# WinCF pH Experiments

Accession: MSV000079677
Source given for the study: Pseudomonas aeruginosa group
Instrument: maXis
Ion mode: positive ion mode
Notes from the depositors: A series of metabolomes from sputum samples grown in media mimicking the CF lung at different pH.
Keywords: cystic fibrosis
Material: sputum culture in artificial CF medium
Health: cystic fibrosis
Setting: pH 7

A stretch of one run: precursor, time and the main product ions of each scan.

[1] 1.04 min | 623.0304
{"Mz": [623.0284, 574.0108, 558.7128, 558.0167, 541.2603, 541.0182, 540.0034, 534.1391, 523.4343, 490.2299, 487.5226, 479.0801, 477.9856, 475.9987, 458.0029, 455.7129, 447.1233, 415.9706, 413.9778, 403.9672, 393.9690, 351.9620, 330.9583, 292.9194, 253.9726, 245.9322, 163.0438, 145.0157],
 "I": [100, 7, 7, 15, 7, 7, 53, 6, 6, 7, 6, 7, 10, 6, 9, 7, 6, 12, 9, 6, 6, 6, 6, 7, 7, 6, 9, 6]}

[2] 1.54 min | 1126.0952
{"Mz": [1111.5371, 927.3998, 924.0372, 923.9406, 922.9764, 921.9931, 766.0093, 758.6114, 622.0216, 542.0929, 205.0960, 203.9194, 203.0659, 191.0906, 190.0822, 189.0702, 188.0710, 159.0922, 146.0646, 119.0700, 118.0679, 52.0011],
 "I": [14, 8, 8, 5, 26, 13, 11, 5, 9, 16, 100, 9, 11, 13, 13, 25, 44, 13, 9, 10, 9, 12]}

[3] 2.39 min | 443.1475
{"Mz": [424.1166, 382.1299, 372.1937, 345.1468, 331.2132, 311.9736, 285.1694, 251.0889, 248.9547, 248.1400, 235.0749, 234.0712, 233.0686, 230.0189, 197.1139, 193.1047, 186.1280, 181.0968, 174.0854, 158.9682, 143.0828, 139.0605, 138.0685, 129.1002, 117.0637, 116.0689, 57.9563, 44.9972],
 "I": [8, 7, 9, 6, 6, 8, 6, 7, 6, 6, 6, 17, 100, 7, 6, 9, 9, 6, 8, 7, 6, 6, 8, 14, 8, 7, 8, 11]}

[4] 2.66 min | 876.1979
{"Mz": [817.1860, 665.0688, 622.2647, 613.1107, 577.5260, 508.2163, 403.0890, 369.1776, 367.1448, 324.0496, 323.1092, 305.0778, 305.0504, 293.1800, 232.0816, 225.0863, 225.0326, 207.0875, 207.0223, 204.0898, 163.0667, 161.0606, 153.0576, 152.0563, 138.0535, 136.0577, 127.0737, 112.0515],
 "I": [6, 7, 7, 6, 6, 7, 16, 6, 6, 7, 9, 11, 11, 8, 16, 6, 7, 10, 7, 8, 6, 27, 11, 100, 8, 9, 6, 8]}

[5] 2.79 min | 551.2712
{"Mz": [551.2678, 523.5211, 445.1961, 441.2130, 440.2130, 438.2504, 429.7679, 408.7069, 402.3033, 384.1764, 383.1892, 379.9957, 366.1745, 346.6625, 346.1778, 338.1587, 329.2301, 307.7014, 292.1295, 288.1377, 286.1385, 285.1291, 250.1668, 219.0469, 217.0776, 189.0929, 159.0784, 116.0716],
 "I": [26, 15, 17, 15, 40, 15, 17, 15, 15, 15, 100, 15, 18, 18, 15, 19, 15, 15, 16, 15, 35, 21, 15, 15, 15, 15, 15, 24]}

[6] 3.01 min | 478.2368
{"Mz": [476.1350, 472.1832, 467.2377, 429.2240, 416.1552, 408.1490, 387.2525, 375.1713, 354.6875, 342.1361, 315.1624, 289.1033, 288.1476, 245.1132, 237.0935, 221.1139, 218.1064, 216.1446, 215.1364, 195.1151, 193.0908, 190.0808, 175.0886, 139.0558, 133.0832, 129.1051, 120.0787, 113.0722],
 "I": [15, 18, 15, 13, 15, 14, 14, 16, 15, 14, 14, 13, 15, 16, 15, 14, 15, 26, 100, 18, 15, 14, 18, 16, 14, 24, 23, 17]}

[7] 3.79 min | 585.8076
{"Mz": [548.2142, 544.2328, 509.3368, 509.1125, 488.2203, 470.9223, 446.1647, 436.1491, 396.0794, 383.1985, 345.6930, 329.0241, 303.2022, 300.1560, 297.1925, 282.1459, 254.1466, 247.1136, 246.0586, 245.1334, 228.1863, 217.1169, 203.1031, 201.1217, 199.1897, 157.1287, 143.0689, 115.0890],
 "I": [12, 13, 12, 14, 12, 13, 13, 16, 14, 12, 14, 11, 12, 100, 11, 12, 14, 14, 12, 11, 12, 14, 57, 12, 17, 11, 12, 12]}

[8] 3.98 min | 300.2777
{"Mz": [292.2684, 275.1984, 275.0791, 267.2628, 267.0191, 264.7385, 264.2314, 263.7344, 261.1832, 238.0953, 236.1828, 235.1701, 209.1814, 209.1503, 200.9837, 190.9532, 178.0600, 171.1228, 163.0307, 141.1453, 140.9985, 140.1430, 135.0786, 130.0599, 123.1142, 109.1027, 107.0832, 69.9358],
 "I": [7, 13, 8, 7, 7, 8, 13, 26, 12, 6, 6, 6, 7, 25, 7, 7, 7, 15, 7, 12, 7, 100, 7, 7, 13, 7, 7, 9]}

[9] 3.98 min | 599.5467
{"Mz": [599.5450, 588.2274, 542.8984, 505.2584, 430.2868, 401.1873, 380.9064, 377.1681, 377.1256, 371.0360, 350.0121, 345.2018, 336.9386, 323.0769, 304.1688, 300.1503, 281.1253, 276.1285, 248.1177, 228.0903, 227.1366, 186.0004, 184.0779, 183.1110, 181.9026, 157.0789, 140.1413, 121.1045],
 "I": [100, 15, 11, 11, 12, 12, 15, 12, 14, 12, 13, 10, 13, 12, 11, 12, 12, 10, 14, 10, 11, 13, 10, 14, 10, 10, 18, 11]}

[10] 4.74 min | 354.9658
{"Mz": [282.0324, 258.9829, 244.1261, 223.0361, 201.0653, 195.0792, 193.0933, 185.1296, 175.0858, 171.9986, 169.9976, 168.9960, 155.0848, 152.0624, 147.1080, 145.0132, 141.0000, 138.0316, 137.0052, 125.0078, 121.9129, 121.0250, 120.0209, 119.9849, 119.9190, 116.0506, 105.0331, 99.0432],
 "I": [12, 14, 11, 12, 14, 31, 10, 13, 13, 12, 17, 100, 12, 10, 10, 11, 20, 28, 13, 11, 10, 11, 33, 11, 31, 14, 66, 13]}

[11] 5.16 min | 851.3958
{"Mz": [808.0163, 776.8353, 647.1365, 636.0599, 632.8250, 622.3188, 622.0362, 606.7236, 591.0846, 476.9242, 455.9842, 454.1693, 439.1931, 438.2827, 438.1920, 437.1945, 436.9734, 416.2118, 369.1812, 359.0617, 356.9631, 317.1802, 304.2380, 254.9458, 235.0897, 191.1097, 149.0187, 125.0338],
 "I": [24, 10, 13, 15, 10, 11, 10, 12, 13, 15, 10, 10, 21, 13, 10, 100, 11, 11, 10, 12, 11, 9, 11, 13, 10, 12, 10, 10]}

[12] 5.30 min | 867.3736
{"Mz": [699.0112, 661.2810, 659.0900, 635.6495, 589.2357, 581.1718, 491.1899, 477.0115, 462.8867, 457.0846, 456.1555, 455.3269, 455.1662, 454.1712, 453.2221, 453.1688, 451.4247, 437.2564, 437.2185, 399.9304, 362.1459, 310.2449, 285.1390, 283.0417, 217.0772, 189.0846, 179.0614, 168.0617],
 "I": [10, 7, 7, 7, 9, 8, 11, 10, 9, 7, 23, 7, 18, 19, 7, 100, 8, 13, 10, 10, 8, 7, 7, 9, 9, 11, 11, 10]}

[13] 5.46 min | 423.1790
{"Mz": [421.2064, 405.2105, 404.3307, 391.1383, 358.2751, 357.2318, 341.2137, 335.1749, 319.9760, 318.9386, 316.0980, 306.2176, 305.2235, 298.0808, 277.1699, 229.0880, 215.1106, 197.0857, 193.1265, 193.0244, 179.1491, 177.1593, 171.0666, 151.0762, 145.9555, 142.9391, 136.9215, 51.0494],
 "I": [6, 9, 10, 7, 7, 6, 6, 10, 10, 7, 7, 8, 6, 8, 5, 9, 6, 7, 9, 7, 11, 6, 11, 8, 6, 100, 7, 7]}

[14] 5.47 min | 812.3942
{"Mz": [630.2183, 560.8854, 537.1321, 506.9174, 438.1960, 437.8405, 437.1933, 436.1777, 435.1670, 434.4117, 424.1812, 419.1599, 418.1676, 417.1626, 396.2411, 395.2845, 381.1819, 356.2650, 337.2073, 321.2377, 304.2288, 303.2283, 299.3038, 299.2763, 298.2756, 281.2485, 274.8923, 199.1730],
 "I": [11, 11, 14, 10, 10, 11, 24, 14, 33, 11, 14, 14, 25, 33, 10, 11, 11, 12, 20, 12, 34, 100, 10, 12, 13, 11, 13, 12]}

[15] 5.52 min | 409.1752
{"Mz": [409.1754, 369.1924, 367.1827, 357.1622, 354.2235, 329.1504, 296.1928, 292.9515, 282.9914, 277.0872, 276.1516, 274.8846, 272.9502, 263.1259, 253.0799, 251.0192, 242.0745, 232.9218, 220.9423, 218.0886, 215.1805, 211.0889, 195.0182, 184.0698, 167.0812, 152.0477, 124.9916, 107.0852],
 "I": [100, 13, 8, 8, 10, 9, 10, 10, 12, 8, 12, 11, 9, 11, 12, 11, 19, 11, 11, 11, 9, 11, 8, 10, 12, 9, 8, 9]}

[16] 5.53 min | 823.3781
{"Mz": [670.8582, 571.0950, 567.1544, 499.1868, 497.1371, 453.2041, 439.2015, 438.1974, 437.2650, 437.1931, 437.0796, 436.9923, 436.8594, 435.4189, 430.4476, 416.2198, 412.2752, 409.1719, 382.0128, 309.1673, 298.8637, 282.2495, 282.1326, 156.1113, 144.0621, 137.0611, 120.0785, 119.0873],
 "I": [5, 5, 5, 6, 5, 6, 7, 18, 5, 100, 5, 7, 5, 5, 5, 6, 5, 19, 5, 5, 6, 5, 5, 5, 6, 5, 6, 6]}

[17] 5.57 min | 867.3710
{"Mz": [808.2725, 774.8817, 726.2365, 709.8792, 619.1450, 559.0889, 548.2334, 514.1622, 499.1650, 456.2351, 455.1646, 454.2572, 454.1711, 453.2326, 453.1672, 453.0633, 445.1455, 437.1927, 410.2278, 383.2768, 369.9764, 366.1021, 339.2084, 252.0440, 174.9966, 174.1220, 158.9606, 140.0655],
 "I": [5, 5, 5, 5, 5, 6, 7, 5, 5, 5, 20, 6, 34, 8, 100, 6, 5, 7, 5, 5, 6, 6, 5, 5, 7, 6, 6, 5]}

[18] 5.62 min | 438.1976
{"Mz": [438.1996, 436.3571, 422.2598, 396.2222, 368.2082, 364.8214, 338.1621, 331.7630, 318.2256, 304.1266, 303.1239, 302.7181, 299.8131, 295.1949, 288.9816, 261.0858, 247.1802, 231.0086, 215.1165, 211.9997, 199.0749, 183.1353, 175.0517, 166.0346, 161.8961, 136.0879, 120.0873, 119.0896],
 "I": [100, 7, 6, 6, 6, 6, 7, 6, 6, 7, 26, 6, 6, 5, 6, 5, 5, 5, 6, 6, 6, 6, 7, 7, 5, 7, 6, 7]}

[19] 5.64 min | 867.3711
{"Mz": [754.9862, 743.3109, 644.0209, 636.8477, 619.1251, 605.5349, 569.1450, 552.9861, 490.2784, 460.7850, 456.1725, 455.1748, 455.1190, 454.2186, 454.1707, 453.1669, 453.1112, 452.4218, 451.3275, 448.9658, 438.5272, 438.1984, 437.1954, 369.7852, 363.2664, 347.3065, 229.1242, 175.0359],
 "I": [5, 5, 7, 7, 6, 5, 6, 5, 6, 6, 6, 15, 10, 7, 32, 100, 6, 6, 5, 5, 6, 6, 12, 5, 5, 7, 7, 6]}

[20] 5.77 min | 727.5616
{"Mz": [535.0582, 522.0480, 495.7510, 490.1902, 473.1900, 438.1992, 437.1961, 435.0251, 368.1700, 361.2347, 353.2363, 344.9507, 339.1973, 326.1031, 315.3549, 315.0987, 314.3603, 313.3568, 300.0850, 297.3351, 296.3333, 286.9947, 263.2324, 251.2240, 236.8670, 228.1324, 199.1758, 184.0725],
 "I": [7, 6, 7, 9, 7, 13, 9, 7, 10, 7, 9, 7, 6, 8, 8, 7, 29, 100, 8, 7, 17, 7, 8, 9, 7, 9, 6, 8]}

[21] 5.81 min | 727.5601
{"Mz": [674.8434, 625.3619, 612.2440, 579.2080, 544.1863, 485.1243, 466.9320, 453.1805, 453.1551, 438.2006, 437.1930, 345.2163, 315.3622, 315.1231, 314.3631, 314.2134, 314.0267, 313.8893, 313.3575, 313.2170, 300.3637, 297.3349, 296.3337, 269.0300, 239.1606, 233.9177, 204.0896, 184.0668],
 "I": [3, 2, 2, 2, 3, 2, 2, 3, 3, 3, 13, 2, 3, 2, 22, 3, 3, 2, 100, 2, 2, 5, 7, 2, 2, 3, 3, 4]}

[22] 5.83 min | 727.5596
{"Mz": [626.0475, 609.3450, 592.3410, 565.1245, 504.8779, 463.1808, 444.8384, 439.2050, 438.1931, 437.1923, 417.2579, 374.1740, 348.9562, 343.1951, 339.2589, 336.1212, 315.3620, 314.3628, 313.3552, 312.1412, 311.1552, 311.0150, 309.1388, 296.3329, 279.1320, 242.2848, 184.0775, 123.1162],
 "I": [5, 5, 5, 5, 5, 5, 4, 4, 8, 16, 6, 4, 5, 5, 4, 5, 6, 26, 100, 6, 4, 4, 5, 7, 5, 4, 9, 5]}

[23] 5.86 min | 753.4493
{"Mz": [717.1423, 596.3400, 512.2212, 462.8609, 450.8714, 437.1907, 419.2343, 379.2130, 366.1931, 358.3993, 345.1353, 340.3698, 340.2524, 339.3724, 339.2499, 339.2119, 338.2397, 338.1109, 337.2435, 337.1393, 337.0998, 330.9935, 322.3485, 280.0765, 277.2196, 185.0149, 184.0806, 119.0851],
 "I": [13, 11, 13, 11, 11, 100, 10, 12, 15, 11, 11, 11, 12, 26, 27, 11, 11, 11, 31, 12, 14, 12, 12, 14, 15, 14, 12, 11]}

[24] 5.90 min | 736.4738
{"Mz": [736.4807, 651.1102, 516.8871, 439.1974, 438.1973, 437.2921, 437.1938, 430.1007, 429.1407, 416.2030, 409.3055, 399.4050, 375.2245, 365.1131, 339.2538, 325.1972, 323.2682, 322.2736, 319.3110, 319.2293, 295.1203, 263.2293, 252.1697, 213.0773, 186.0792, 184.0728, 144.0643, 133.0669],
 "I": [5, 5, 7, 9, 21, 6, 100, 7, 6, 6, 5, 5, 5, 5, 8, 8, 9, 10, 5, 5, 5, 5, 5, 7, 5, 16, 5, 6]}

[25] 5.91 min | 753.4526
{"Mz": [623.0225, 453.3093, 438.1976, 437.1902, 434.0797, 430.7729, 398.2578, 395.7547, 391.2242, 377.1985, 371.1924, 366.2040, 347.1024, 343.2541, 341.1544, 340.2520, 339.3673, 339.2496, 339.1382, 303.1257, 289.1298, 282.1523, 208.1847, 185.1012, 184.0722, 151.1493, 87.8683, 70.9902],
 "I": [6, 6, 40, 100, 7, 6, 5, 5, 6, 6, 6, 6, 7, 6, 7, 20, 13, 75, 5, 5, 7, 5, 7, 6, 8, 5, 7, 7]}

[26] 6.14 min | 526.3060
{"Mz": [353.2807, 352.2833, 341.3009, 340.2915, 339.2908, 307.2935, 265.2489, 260.0654, 247.2406, 222.0637, 173.0172, 164.1472, 155.0111, 151.1485, 149.1312, 138.1337, 137.1310, 135.1185, 125.0984, 123.1162, 122.1040, 121.1036, 109.1029, 107.0841, 101.0953, 98.9883, 97.1017, 95.0874],
 "I": [3, 7, 3, 26, 100, 3, 5, 3, 5, 4, 7, 5, 8, 3, 8, 3, 4, 11, 3, 3, 4, 8, 9, 3, 3, 4, 3, 5]}

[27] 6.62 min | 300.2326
{"Mz": [300.2325, 298.2200, 283.3159, 251.1159, 214.1147, 190.9642, 189.0736, 186.0900, 185.0817, 184.0747, 183.1137, 183.0787, 182.8663, 173.1109, 173.0784, 172.0762, 171.0328, 166.9682, 160.0715, 159.0673, 149.1350, 133.1025, 128.1154, 123.1209, 117.0700, 113.1060, 109.0649, 93.0729],
 "I": [100, 13, 5, 5, 5, 4, 8, 5, 9, 22, 5, 5, 6, 6, 7, 18, 6, 4, 10, 22, 4, 6, 5, 4, 4, 4, 6, 4]}

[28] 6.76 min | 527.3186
{"Mz": [527.3185, 466.2639, 465.2329, 452.2013, 407.0046, 383.2605, 382.2815, 381.2629, 376.2533, 371.2653, 358.1879, 357.1860, 353.3367, 307.1675, 293.2068, 264.2747, 263.1450, 252.1445, 247.2031, 244.1383, 211.1297, 169.0454, 167.9795, 135.1224, 133.0816, 131.0682, 126.1029, 111.0478],
 "I": [100, 19, 43, 16, 15, 15, 20, 68, 18, 16, 31, 74, 15, 18, 19, 16, 15, 18, 30, 15, 86, 16, 18, 15, 15, 22, 17, 15]}

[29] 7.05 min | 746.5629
{"Mz": [605.5488, 604.5427, 603.5337, 548.3510, 547.3240, 543.1738, 423.4406, 406.2873, 393.2243, 366.1358, 316.2992, 309.1938, 308.2974, 300.8944, 297.2438, 265.1642, 221.1492, 204.0793, 203.0034, 184.0723, 177.1116, 168.0629, 147.1103, 144.0716, 133.0860, 128.1378, 123.1142, 85.0829],
 "I": [19, 8, 11, 8, 15, 5, 6, 5, 5, 6, 6, 8, 8, 5, 7, 7, 7, 9, 5, 100, 13, 5, 6, 6, 22, 5, 6, 7]}

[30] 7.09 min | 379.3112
{"Mz": [379.3098, 377.1641, 373.9515, 364.2936, 355.2302, 322.1557, 313.2639, 312.3278, 291.1311, 283.1819, 276.9813, 268.9584, 259.1109, 195.0931, 192.9580, 186.0762, 185.0716, 184.0757, 183.0894, 182.0831, 171.1186, 155.0645, 153.1305, 149.1352, 149.0212, 145.0683, 135.9834, 103.0573],
 "I": [100, 4, 6, 5, 4, 4, 4, 4, 5, 5, 6, 5, 5, 4, 6, 6, 4, 6, 4, 16, 6, 9, 4, 6, 6, 7, 4, 4]}

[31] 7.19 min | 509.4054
{"Mz": [507.3201, 383.9500, 377.2607, 364.8781, 355.3575, 341.3022, 322.2770, 321.2252, 315.2021, 282.1426, 279.1324, 268.1799, 264.2814, 256.2933, 235.1324, 211.1033, 194.0004, 188.9915, 185.0910, 184.0749, 177.1119, 173.0246, 141.1543, 134.0917, 133.0882, 125.0012, 105.1131, 104.1069],
 "I": [12, 19, 12, 14, 11, 16, 10, 12, 12, 12, 13, 12, 14, 12, 11, 11, 10, 11, 13, 42, 12, 12, 15, 10, 29, 23, 14, 100]}

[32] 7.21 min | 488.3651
{"Mz": [488.3656, 485.3440, 485.1032, 418.3072, 417.1674, 393.2408, 377.1492, 352.3331, 339.2159, 270.2773, 261.1052, 260.2002, 255.0636, 229.0020, 227.1968, 216.0681, 183.0411, 175.1623, 165.0286, 147.0202, 138.0007, 135.0211, 135.0026, 123.1210, 119.0875, 117.0085, 105.0688, 99.0433],
 "I": [100, 11, 8, 10, 10, 9, 9, 9, 8, 7, 9, 11, 10, 15, 8, 9, 13, 8, 14, 9, 7, 17, 9, 9, 8, 14, 9, 7]}

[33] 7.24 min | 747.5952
{"Mz": [747.6045, 605.5475, 604.5260, 603.6779, 603.5321, 568.8082, 525.1823, 482.3315, 478.7628, 430.3037, 387.2838, 377.2660, 347.2363, 321.2826, 310.3115, 222.1260, 204.0878, 186.0813, 185.0776, 184.0740, 164.9199, 162.0530, 157.0492, 155.0182, 138.0582, 135.1158, 120.0852, 104.1073],
 "I": [5, 12, 7, 6, 10, 5, 6, 6, 6, 5, 5, 9, 6, 5, 8, 8, 6, 9, 12, 100, 7, 5, 5, 7, 5, 5, 5, 9]}

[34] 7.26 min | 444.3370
{"Mz": [444.3344, 389.7912, 384.8738, 365.2391, 360.1815, 358.2413, 356.9483, 355.2191, 350.2130, 333.1656, 331.2165, 328.0191, 291.1550, 285.2464, 265.2843, 264.2687, 261.1629, 260.1872, 217.9889, 209.1240, 206.0881, 174.9886, 168.0797, 167.1198, 156.1437, 151.1424, 123.1165, 105.0688],
 "I": [100, 18, 19, 21, 18, 18, 18, 16, 18, 19, 18, 25, 25, 18, 30, 27, 20, 27, 17, 26, 17, 19, 17, 23, 25, 26, 27, 21]}

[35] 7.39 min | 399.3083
{"Mz": [399.3073, 357.2486, 352.3625, 349.2501, 339.2960, 337.2016, 315.2186, 315.1762, 301.1326, 268.2711, 261.1531, 252.2773, 247.2387, 225.0713, 216.9705, 209.1181, 195.8375, 193.1983, 188.0745, 184.0741, 162.9446, 162.1338, 137.0914, 133.1038, 124.9987, 118.9919, 103.0774, 95.0876],
 "I": [100, 11, 11, 10, 13, 8, 11, 10, 11, 11, 12, 12, 13, 14, 14, 12, 13, 9, 8, 21, 10, 12, 11, 11, 12, 15, 9, 11]}

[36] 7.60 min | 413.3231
{"Mz": [413.3220, 361.2235, 359.2542, 356.3065, 339.2230, 325.3175, 321.0117, 311.1874, 308.0815, 304.2313, 293.1834, 284.1564, 271.2323, 264.2607, 256.0040, 254.0043, 250.2704, 247.0607, 240.1148, 222.0790, 210.1918, 208.2080, 184.0791, 175.1464, 165.0296, 133.0649, 112.9877, 105.0668],
 "I": [100, 10, 14, 12, 18, 10, 11, 19, 11, 10, 11, 11, 12, 13, 10, 10, 12, 12, 11, 12, 11, 9, 11, 11, 12, 11, 11, 10]}

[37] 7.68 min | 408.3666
{"Mz": [402.7534, 391.2640, 343.1919, 334.3202, 329.1972, 327.7598, 313.3052, 294.1949, 283.0616, 280.1895, 265.2712, 262.1402, 261.2302, 258.1136, 245.1117, 195.9377, 195.1214, 188.0708, 184.0728, 180.9655, 173.1292, 167.0247, 143.0903, 135.0994, 135.0094, 133.0868, 107.0667, 96.0884],
 "I": [44, 48, 34, 38, 39, 41, 44, 45, 41, 44, 36, 36, 35, 34, 38, 36, 100, 45, 71, 48, 35, 42, 39, 35, 41, 47, 34, 39]}

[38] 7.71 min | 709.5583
{"Mz": [606.5727, 565.5467, 565.1402, 441.0620, 418.1975, 381.2949, 380.2885, 379.2799, 357.2942, 355.1988, 353.2669, 353.1656, 352.2566, 351.3204, 351.2492, 351.1886, 350.3042, 348.9683, 315.1660, 305.2495, 186.0791, 185.0789, 184.0722, 179.9883, 179.1200, 166.0655, 143.0144, 124.9984],
 "I": [10, 9, 11, 11, 9, 11, 22, 55, 12, 10, 49, 17, 21, 10, 82, 10, 9, 10, 10, 14, 33, 19, 100, 12, 12, 10, 9, 15]}

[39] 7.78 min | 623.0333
{"Mz": [623.0282, 558.0085, 546.7402, 540.0083, 478.0121, 477.9822, 469.1600, 457.9773, 455.9808, 415.9549, 413.9723, 362.2240, 352.0307, 344.1907, 343.1953, 331.9513, 296.1861, 289.9521, 279.1956, 268.1637, 233.2132, 217.0742, 197.1939, 189.0490, 186.1387, 141.1615, 140.1407, 139.1073],
 "I": [100, 19, 27, 65, 21, 22, 25, 34, 25, 22, 27, 26, 25, 30, 27, 19, 22, 22, 19, 22, 20, 18, 21, 18, 18, 22, 22, 27]}

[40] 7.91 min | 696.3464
{"Mz": [659.2889, 658.2480, 638.3127, 637.3042, 582.2382, 581.3248, 581.2428, 525.1860, 465.9752, 411.1864, 398.3616, 393.1026, 374.3246, 363.2891, 337.0080, 325.2816, 314.2877, 285.1222, 283.2724, 272.9536, 244.1076, 239.2408, 204.0841, 186.0763, 184.0740, 166.0855, 165.1127, 133.0878],
 "I": [100, 12, 32, 82, 18, 13, 86, 13, 12, 16, 11, 11, 11, 13, 10, 10, 10, 10, 12, 11, 10, 12, 11, 12, 44, 10, 20, 11]}

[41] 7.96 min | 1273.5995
{"Mz": [1273.5941, 1081.2815, 831.5964, 805.5619, 782.5970, 659.3347, 659.2786, 643.5266, 643.1887, 641.6420, 639.3212, 638.7953, 638.3138, 637.3026, 635.4138, 633.5712, 608.3358, 595.8789, 582.2983, 581.2526, 553.3693, 414.8665, 292.1054, 277.2163, 265.1386, 205.0963, 184.0806, 104.1133],
 "I": [11, 7, 6, 6, 6, 6, 10, 7, 7, 6, 18, 7, 49, 100, 6, 9, 8, 6, 9, 22, 6, 7, 8, 8, 9, 6, 6, 6]}

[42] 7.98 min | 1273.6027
{"Mz": [1097.5194, 836.8210, 805.5758, 720.5906, 719.4972, 687.3044, 678.6707, 650.6663, 641.3300, 639.3060, 638.3094, 637.3781, 637.3054, 636.3161, 633.4612, 628.3188, 627.5268, 625.5217, 616.5213, 591.8923, 582.2269, 581.2487, 506.1794, 505.2095, 425.0049, 367.1562, 308.0988, 240.1055],
 "I": [4, 6, 6, 5, 5, 4, 5, 5, 5, 19, 28, 9, 100, 5, 5, 4, 5, 4, 6, 6, 5, 8, 5, 4, 5, 4, 5, 5]}

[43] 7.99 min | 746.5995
{"Mz": [677.2836, 660.2914, 659.2794, 657.3254, 616.6003, 606.5587, 605.5445, 603.5321, 589.4865, 581.2591, 565.6030, 491.3220, 483.4189, 427.2905, 391.3115, 339.2889, 325.2709, 265.1548, 247.2388, 241.2591, 223.1640, 185.0721, 184.0733, 138.0536, 128.8297, 114.0933, 110.0730, 107.9681],
 "I": [5, 6, 9, 5, 6, 7, 7, 15, 5, 4, 6, 5, 5, 5, 5, 12, 5, 5, 6, 5, 5, 6, 100, 8, 5, 8, 8, 5]}

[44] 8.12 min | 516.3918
{"Mz": [516.3858, 514.5356, 471.2328, 414.2874, 402.3105, 344.1830, 316.2957, 316.2285, 302.1474, 299.2073, 292.1527, 285.1353, 280.1927, 266.1329, 255.1521, 248.1254, 236.1331, 217.1355, 217.0740, 198.1195, 190.9970, 186.0596, 185.0959, 176.9793, 176.0682, 147.1200, 145.0490, 140.0724],
 "I": [100, 40, 24, 20, 21, 32, 27, 29, 20, 35, 24, 22, 38, 26, 32, 49, 25, 35, 29, 24, 29, 23, 23, 29, 32, 35, 29, 37]}

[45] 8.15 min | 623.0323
{"Mz": [623.0300, 574.6207, 546.7775, 541.0090, 540.0086, 478.0410, 475.9973, 455.9855, 395.9612, 386.1853, 381.2326, 367.2020, 347.2829, 343.2216, 333.0025, 313.2648, 312.1595, 306.9730, 271.2285, 267.1200, 264.2688, 245.9341, 203.9706, 185.0748, 184.0719, 138.0520, 121.1002, 97.0613],
 "I": [100, 28, 20, 30, 29, 30, 22, 31, 22, 21, 22, 27, 27, 22, 21, 25, 21, 25, 25, 21, 21, 22, 29, 25, 62, 20, 21, 23]}

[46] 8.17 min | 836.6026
{"Mz": [836.6125, 834.5877, 775.5735, 652.5168, 587.3026, 579.5283, 579.4578, 577.5038, 520.5280, 383.2769, 367.2288, 367.1411, 355.3504, 318.2470, 306.3082, 305.0919, 303.1472, 301.2087, 271.2258, 264.2697, 239.1856, 204.0884, 186.0737, 185.0766, 184.0742, 118.0831, 104.1062, 101.0574],
 "I": [11, 5, 5, 6, 5, 8, 9, 11, 6, 5, 5, 8, 5, 5, 5, 7, 5, 5, 5, 5, 6, 11, 8, 12, 100, 5, 4, 5]}

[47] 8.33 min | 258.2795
{"Mz": [190.0810, 189.0772, 188.1021, 188.0706, 186.0684, 184.1024, 184.0701, 181.1396, 177.1992, 176.0675, 175.0629, 174.0540, 173.0955, 161.0513, 155.0900, 149.1015, 148.1492, 147.0645, 146.0623, 134.0551, 133.0811, 127.0514, 123.0836, 111.0795, 107.0834, 97.1005, 95.0838, 78.0897],
 "I": [4, 14, 5, 28, 6, 6, 5, 4, 4, 17, 100, 8, 6, 8, 7, 5, 7, 17, 7, 5, 5, 5, 5, 5, 5, 8, 7, 6]}

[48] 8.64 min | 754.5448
{"Mz": [754.5375, 697.4722, 695.4558, 614.5617, 613.5520, 611.5390, 601.5256, 572.4738, 570.5015, 477.4586, 462.2709, 447.3078, 422.2147, 418.1144, 415.2350, 338.3192, 335.2842, 285.2228, 253.2824, 189.0107, 184.0738, 177.1302, 164.9949, 146.9831, 136.8983, 135.1203, 130.0327, 45.0692],
 "I": [9, 6, 7, 5, 5, 6, 6, 10, 6, 7, 6, 5, 5, 5, 6, 6, 5, 6, 5, 6, 100, 6, 6, 12, 5, 6, 6, 5]}

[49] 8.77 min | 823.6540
{"Mz": [766.5787, 726.1976, 674.7139, 628.5936, 621.6390, 468.5271, 464.3434, 443.3414, 442.3328, 441.3317, 429.3261, 427.2199, 425.3270, 424.3249, 423.3234, 422.7902, 421.3305, 410.3438, 362.8832, 354.4135, 332.9438, 292.1084, 275.9663, 204.0930, 185.0817, 184.0992, 184.0736, 146.9801],
 "I": [6, 10, 8, 7, 7, 6, 6, 6, 20, 52, 8, 6, 10, 23, 100, 7, 12, 7, 6, 8, 8, 7, 7, 7, 8, 8, 68, 7]}

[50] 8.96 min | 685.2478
{"Mz": [685.2483, 683.3074, 644.4440, 497.0771, 483.3643, 479.4582, 478.4664, 475.3626, 415.2263, 413.2766, 403.3558, 403.2001, 396.2337, 366.1282, 339.2759, 322.1699, 293.1797, 292.2954, 292.1901, 290.2397, 277.2164, 268.9518, 267.1684, 264.2616, 213.1442, 193.1292, 177.1089, 138.0612],
 "I": [100, 12, 14, 13, 11, 13, 13, 13, 12, 14, 13, 18, 11, 11, 13, 14, 11, 15, 16, 11, 12, 16, 14, 14, 13, 11, 11, 17]}

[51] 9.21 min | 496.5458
{"Mz": [496.5456, 479.5309, 478.5314, 459.8244, 457.3488, 453.3193, 409.3110, 398.9060, 396.3811, 377.2422, 362.2448, 300.1062, 296.3337, 295.1373, 292.1977, 289.2930, 282.3143, 275.1984, 272.3005, 268.3034, 254.2904, 244.2630, 190.1743, 185.0775, 184.0729, 132.1084, 124.0868, 111.0859],
 "I": [100, 9, 18, 10, 10, 10, 9, 11, 12, 11, 13, 11, 14, 11, 11, 13, 27, 10, 12, 22, 13, 15, 11, 10, 9, 10, 9, 11]}
